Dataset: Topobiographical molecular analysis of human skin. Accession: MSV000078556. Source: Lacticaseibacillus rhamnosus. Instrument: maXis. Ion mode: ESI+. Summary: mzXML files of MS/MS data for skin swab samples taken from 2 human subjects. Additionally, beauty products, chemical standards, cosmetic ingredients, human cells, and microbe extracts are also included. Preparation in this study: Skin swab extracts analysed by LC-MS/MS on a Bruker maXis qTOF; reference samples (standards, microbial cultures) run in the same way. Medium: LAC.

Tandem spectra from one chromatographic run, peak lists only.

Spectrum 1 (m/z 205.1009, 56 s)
91.054/28;115.057/40;116.063/31;117.063/37;118.068/105;119.073/32
120.003/26;120.138/20;130.066/49;132.083/32;138.993/25;142.072/51
143.075/59;144.002/29;144.084/25;146.042/23;146.064/122;147.069/44
159.099/25;180.960/37;180.989/33;186.959/23;187.925/36;188.074/999
189.077/158;190.077/23;203.118/23;205.100/148

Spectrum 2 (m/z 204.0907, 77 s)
91.057/61;117.071/95;118.071/204;132.077/91;143.075/102;144.080/224
146.064/380;159.096/186;170.060/174;171.061/116;175.037/100;185.011/109
186.079/45;187.054/106;188.075/999;189.075/213;202.138/97

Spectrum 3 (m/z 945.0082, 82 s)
359.052/406;690.611/220;706.723/237;856.259/466;914.104/372;942.579/254
945.003/999

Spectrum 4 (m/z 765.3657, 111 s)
96.078/133;109.029/139;126.057/142;129.102/270;138.057/270;139.056/131
167.124/128;195.114/236;208.066/114;212.145/139;258.075/116;258.155/114
273.162/159;290.178/136;386.183/114;419.225/133;500.757/162;542.350/167
543.684/153;562.279/482;631.437/119;676.726/142;731.545/167;742.121/125
747.244/153;747.348/213;748.362/199;765.367/999

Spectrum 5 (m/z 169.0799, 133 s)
105.956/121;114.048/90;115.056/345;116.057/114;117.921/86;125.986/90
126.994/76;128.989/61;140.051/90;141.060/137;142.065/71;143.060/94
156.179/100;167.063/96;169.079/999

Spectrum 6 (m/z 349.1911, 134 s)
100.080/105;106.069/113;120.085/119;130.049/119;136.059/141;143.117/124
153.031/121;160.043/146;180.075/132;188.081/108;191.101/124;193.036/121
198.079/177;206.057/116;219.081/130;220.103/116;229.121/119;231.102/163
235.119/132;266.121/108;283.129/119;284.134/132;305.064/113;325.175/113
329.114/121;336.038/141;341.345/127;349.189/999

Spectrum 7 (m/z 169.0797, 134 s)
89.044/58;114.044/46;115.058/327;116.060/67;117.059/41;125.987/46
140.049/65;141.060/105;142.069/213;143.072/51;148.027/49;151.955/58
166.924/61;167.065/36;169.079/999

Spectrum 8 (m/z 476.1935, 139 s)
107.049/110;119.050/181;129.111/108;132.105/89;133.030/106;136.077/619
142.120/95;150.064/201;161.079/89;175.116/99;213.096/91;228.085/100
245.082/102;259.114/102;268.086/108;296.095/102;299.146/999;300.151/209
313.128/500;314.138/97;314.804/106;321.177/124;327.138/296;328.149/140
352.110/99;376.127/106;378.145/106;435.210/140

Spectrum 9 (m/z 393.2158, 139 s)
110.076/113;120.084/167;132.109/98;136.064/126;147.082/105;162.029/116
165.038/109;168.000/98;177.067/94;192.879/98;216.103/98;221.134/94
222.070/98;228.025/126;233.167/96;247.833/107;264.117/98;279.088/101
280.059/128;305.258/111;312.143/107;324.404/126;328.061/96;338.152/98
339.657/126;360.078/96;361.170/135;393.216/999

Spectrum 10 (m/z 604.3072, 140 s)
121.069/171;123.055/139;136.079/124;192.882/126;227.106/168;246.114/116
271.056/111;279.108/111;293.101/114;302.139/114;305.880/119;322.862/134
326.189/223;327.149/111;349.800/153;361.189/124;373.193/111;397.736/129
398.168/111;438.918/116;441.025/119;474.691/119;489.245/601;490.246/176
568.285/124;573.288/124;602.311/146;604.313/999

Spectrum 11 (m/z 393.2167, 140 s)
121.996/72;129.123/94;146.066/87;147.118/82;182.061/90;198.070/72
199.012/77;221.052/72;224.909/82;228.136/75;251.122/90;258.155/96
273.008/72;277.780/74;285.127/79;286.951/92;296.013/96;299.034/96
303.049/92;312.016/77;316.076/101;319.099/104;322.151/75;325.142/74
332.674/75;343.181/119;384.676/75;393.217/999

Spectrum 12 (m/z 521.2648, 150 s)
200.082/106;205.076/98;226.065/118;229.174/169;245.082/125;261.129/115
263.141/115;264.149/98;265.126/133;274.126/120;295.104/123;321.926/103
337.191/101;348.206/130;359.116/110;376.177/125;377.880/130;382.256/130
385.214/123;387.180/103;439.890/110;468.196/101;478.311/120;486.752/135
498.488/118;502.717/110;507.491/118;521.264/999

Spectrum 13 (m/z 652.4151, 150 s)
138.106/89;147.081/140;169.137/208;175.053/75;185.162/79;227.107/135
235.089/80;244.134/999;245.137/243;263.144/103;275.032/82;310.220/234
374.158/89;409.283/241;440.257/528;442.267/82;505.146/89;550.154/86
550.826/101;553.340/79;556.897/86;559.307/77;567.683/94;591.319/103
591.469/110;614.268/80;619.198/86;652.415/283

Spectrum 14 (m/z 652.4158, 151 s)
130.055/65;170.141/47;183.155/42;185.168/55;197.132/43;200.105/42
213.167/104;214.087/41;227.111/42;244.135/999;245.138/207;255.144/44
275.092/45;296.202/68;310.217/152;375.675/45;381.295/114;409.289/242
410.291/49;422.226/47;440.258/402;441.260/72;495.541/49;512.909/43
517.119/42;583.323/42;599.292/48;652.414/361

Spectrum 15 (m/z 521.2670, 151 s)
116.073/72;133.103/71;183.117/64;195.084/67;204.072/71;273.912/68
286.183/64;309.110/80;330.790/67;350.984/80;404.163/72;421.421/92
422.054/75;424.497/72;433.022/75;442.503/111;445.669/67;452.506/82
454.929/68;458.282/65;473.262/81;477.738/72;482.549/78;489.476/68
489.511/78;498.502/94;507.521/75;521.268/999

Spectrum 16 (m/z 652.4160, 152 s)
116.099/53;130.052/110;131.055/91;136.080/54;147.081/79;152.112/59
169.139/49;213.167/97;227.106/71;237.198/59;244.134/999;245.137/179
263.916/52;310.216/113;312.195/48;371.162/77;381.290/73;409.288/166
410.290/75;412.826/57;425.198/58;440.258/389;441.261/125;603.135/52
627.954/50;638.971/50;647.010/48;652.410/149

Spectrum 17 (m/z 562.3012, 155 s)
130.067/96;130.089/135;141.073/83;163.816/92;190.083/85;203.105/141
229.160/999;230.154/96;300.137/81;314.088/123;316.139/269;348.125/92
360.197/139;360.916/81;361.209/115;371.988/94;372.141/83;375.151/90
376.158/97;431.198/81;450.232/108;462.699/94;486.506/96;492.173/92
511.154/96;511.621/88;520.790/96;556.268/81

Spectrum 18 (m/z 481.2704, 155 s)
115.974/63;138.988/71;144.039/63;155.122/70;178.145/68;200.082/70
204.939/71;213.930/65;218.916/82;244.183/87;245.073/68;254.135/73
273.031/62;274.073/82;279.144/80;328.205/88;367.166/63;375.737/74
384.789/65;392.955/60;393.826/65;400.441/79;401.174/73;405.684/80
447.965/80;454.445/63;478.238/62;481.270/999

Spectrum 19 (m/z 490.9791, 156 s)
166.090/110;168.072/77;183.149/86;206.120/91;210.139/101;211.144/74
229.158/999;230.161/78;242.189/77;245.086/81;263.148/75;279.144/112
305.251/77;329.186/81;345.203/94;355.159/87;368.202/153;368.708/134
374.210/81;398.196/78;407.701/75;427.765/78;467.314/80;467.744/81
484.968/86;488.757/101;489.300/74;490.979/198

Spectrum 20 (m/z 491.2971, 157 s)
101.108/63;102.060/81;129.101/64;133.110/67;136.078/122;141.064/71
166.092/67;181.068/69;183.118/78;213.099/73;217.081/63;228.873/76
229.160/999;230.161/153;231.171/71;235.144/102;253.124/63;263.140/137
296.146/76;310.240/67;368.711/84;398.057/78;424.009/69;425.382/85
427.785/78;427.962/71;454.216/64;478.442/80

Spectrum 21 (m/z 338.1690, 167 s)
117.076/80;136.070/117;168.056/80;168.105/80;177.022/80;188.078/80
201.040/95;215.116/99;249.071/80;254.880/109;256.142/115;259.867/115
266.085/120;266.118/82;282.103/105;292.103/99;298.850/91;298.994/97
307.099/87;313.151/138;316.079/84;317.081/124;323.109/91;325.943/101
326.101/109;327.913/101;335.168/97;338.168/999

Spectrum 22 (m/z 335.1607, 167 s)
112.046/94;128.015/105;136.080/94;139.007/109;145.017/92;152.105/126
185.017/122;201.130/118;207.066/107;219.157/88;233.075/175;233.126/101
236.063/109;264.042/137;269.980/109;281.152/103;287.065/103;298.059/113
300.930/90;301.130/101;305.164/96;306.152/124;308.153/101;310.875/90
313.137/101;317.191/90;321.807/113;335.164/999

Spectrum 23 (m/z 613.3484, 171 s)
91.057/80;97.032/91;129.107/126;135.093/106;193.014/80;208.069/86
230.072/62;235.147/77;236.157/80;285.131/78;316.193/86;329.179/91
378.820/77;396.159/91;414.205/113;418.242/64;445.166/69;460.213/87
548.136/80;554.698/71;567.659/104;594.375/64;602.724/84;609.319/67
610.267/100;610.325/77;611.221/89;613.353/999

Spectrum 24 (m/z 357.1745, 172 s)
166.064/124;181.045/111;189.045/119;199.194/114;205.098/121;207.059/116
232.944/148;233.065/106;240.922/119;245.032/126;251.084/104;260.111/153
272.903/119;277.105/111;287.075/131;295.992/106;308.086/104;310.332/146
311.162/124;319.152/111;329.179/136;332.369/116;333.098/143;333.374/126
336.855/104;340.688/114;342.393/129;357.172/999

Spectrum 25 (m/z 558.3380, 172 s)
100.080/106;155.088/126;199.145/119;201.113/106;203.104/139;240.144/141
263.142/347;264.149/189;269.069/119;279.111/115;309.147/113;360.200/999
361.200/230;362.200/163;367.727/154;393.219/111;413.194/106;422.230/132
425.743/117;428.275/124;433.220/115;467.770/128;480.293/106;500.512/117
538.757/106;539.898/119;542.169/117;545.848/108

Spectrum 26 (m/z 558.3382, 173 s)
153.105/56;167.122/63;174.099/57;225.148/67;239.113/62;240.894/62
244.174/70;263.141/196;264.147/94;291.069/62;324.132/67;360.199/999
361.202/325;375.148/64;382.191/62;417.039/72;442.246/69;458.252/67
460.661/67;471.390/61;473.167/58;473.431/60;484.355/73;493.546/58
504.569/64;506.806/67;522.139/79;524.828/57

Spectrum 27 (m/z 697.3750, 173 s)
159.008/47;169.066/55;219.084/39;271.197/61;328.122/47;387.180/40
442.158/53;461.020/56;463.560/57;481.256/47;541.896/44;543.592/47
585.635/42;593.769/44;596.330/61;602.358/57;603.208/42;609.344/45
613.357/34;615.768/39;637.338/55;640.692/50;642.031/46;651.972/45
666.295/52;694.893/36;695.832/38;697.373/999

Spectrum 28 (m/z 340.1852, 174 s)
120.080/105;177.117/107;196.138/90;226.921/103;232.137/124;233.858/92
234.080/107;239.245/99;241.039/118;246.876/105;263.887/88;266.134/124
273.119/86;281.222/105;287.075/92;288.128/113;289.111/120;306.075/90
315.659/86;323.169/86;325.828/107;327.147/151;335.396/92;337.669/107
338.115/88;338.172/214;338.675/120;340.185/999

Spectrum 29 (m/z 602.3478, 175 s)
104.053/114;146.068/158;147.123/102;158.144/119;179.126/98;203.069/93
228.136/91;240.136/147;245.077/162;266.154/91;300.083/91;318.103/147
338.130/86;349.157/97;401.150/107;424.280/107;450.259/93;514.825/88
518.795/90;519.692/118;537.258/116;556.315/93;560.206/91;570.568/116
583.760/98;586.333/95;599.097/102;602.349/999

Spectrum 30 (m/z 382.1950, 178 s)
101.112/68;137.079/67;208.097/70;219.095/71;235.031/87;239.140/63
254.049/65;272.062/71;288.864/63;295.209/65;314.078/67;319.113/82
323.237/64;329.164/65;333.225/61;333.988/70;359.188/65;360.671/68
361.949/76;362.198/65;362.698/65;370.803/68;371.746/65;373.105/83
376.856/65;379.183/68;379.685/83;382.198/999
